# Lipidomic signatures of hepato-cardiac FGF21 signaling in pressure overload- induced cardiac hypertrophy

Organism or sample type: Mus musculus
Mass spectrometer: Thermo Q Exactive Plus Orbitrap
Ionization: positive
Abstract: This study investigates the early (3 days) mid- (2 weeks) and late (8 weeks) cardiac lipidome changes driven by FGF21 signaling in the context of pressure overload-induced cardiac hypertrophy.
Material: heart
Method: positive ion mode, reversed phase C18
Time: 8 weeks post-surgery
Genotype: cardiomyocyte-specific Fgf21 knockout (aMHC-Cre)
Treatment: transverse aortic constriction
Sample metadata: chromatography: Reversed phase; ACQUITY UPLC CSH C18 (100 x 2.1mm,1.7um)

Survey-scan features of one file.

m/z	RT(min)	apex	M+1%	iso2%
284.2122	18.64	6.9e5	-	-
178.0865	18.67	8.5e5	-	-
152.1436	18.76	7.3e5	-	-
155.1546	18.79	7.9e5	-	-
482.4058	18.79	7.1e5	-	-
529.3681	18.82	8.0e5	-	-
396.3324	18.82	8.0e5	-	-
793.5726	18.82	7.2e5	-	-
214.1188	18.85	8.7e5	-	-
163.0868	18.85	8.3e5	-	-
338.3418	18.88	8.3e5	-	-
272.1970	18.93	8.8e5	-	-
173.1077	19.05	9.0e5	-	-
183.1214	19.31	4.1e5	-	-
160.0971	19.37	4.2e5	-	-
281.2225	19.53	4.3e5	-	-
308.1971	19.56	3.7e5	-	-
238.1076	19.62	4.2e5	-	-
245.1943	19.62	3.8e5	-	-
166.0866	19.69	4.0e5	-	-
